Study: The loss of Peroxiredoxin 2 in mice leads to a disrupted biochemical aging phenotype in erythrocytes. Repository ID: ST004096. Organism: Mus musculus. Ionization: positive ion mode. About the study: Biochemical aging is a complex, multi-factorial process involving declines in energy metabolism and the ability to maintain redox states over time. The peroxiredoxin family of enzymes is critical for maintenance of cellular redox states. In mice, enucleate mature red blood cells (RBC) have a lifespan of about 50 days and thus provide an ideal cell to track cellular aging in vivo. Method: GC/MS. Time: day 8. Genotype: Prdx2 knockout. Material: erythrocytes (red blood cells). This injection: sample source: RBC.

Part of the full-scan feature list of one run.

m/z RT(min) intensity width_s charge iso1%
220.8 6.19 3.4e5 2 - -
89.0 6.19 2.8e5 2 - -
299.1 6.20 1.0e8 1 1 24
73.0 6.20 4.1e7 1 1 8
314.1 6.20 1.1e7 1 1 27
133.0 6.20 7.0e6 1 1 17
283.1 6.20 6.5e6 1 1 21
207.1 6.20 6.0e6 1 1 20
211.0 6.20 5.9e6 1 1 16
193.1 6.20 4.3e6 1 1 16
147.1 6.20 4.0e6 1 1 17
191.1 6.20 3.4e6 1 - -
225.1 6.20 2.5e6 1 1 17
135.0 6.20 2.1e6 1 1 17
131.1 6.20 1.9e6 1 - -
59.1 6.20 1.6e6 1 1 10
115.0 6.20 1.5e6 1 - -
189.1 6.20 1.3e6 1 - -
192.1 6.20 1.3e6 1 - -
181.0 6.20 1.2e6 1 1 20
119.1 6.20 1.1e6 1 - -
77.0 6.20 1.1e6 1 - -
205.2 6.20 1.1e6 2 - -
132.1 6.20 1.0e6 1 - -
295.6 6.20 8.5e5 1 - -
210.1 6.20 8.4e5 1 - -
103.0 6.20 8.0e5 1 - -
137.0 6.20 7.9e5 1 1 14
121.0 6.20 7.8e5 1 1 15
105.0 6.20 7.3e5 1 - -
269.1 6.20 7.3e5 1 1 23
117.0 6.20 7.2e5 1 - -
206.1 6.20 6.7e5 2 - -
294.5 6.20 5.6e5 1 - -
151.1 6.20 5.6e5 1 1 15
190.1 6.20 5.4e5 1 - -
179.1 6.20 5.0e5 1 - -
61.1 6.20 4.8e5 1 - -
165.0 6.20 4.7e5 1 - -
183.0 6.20 4.7e5 1 1 10
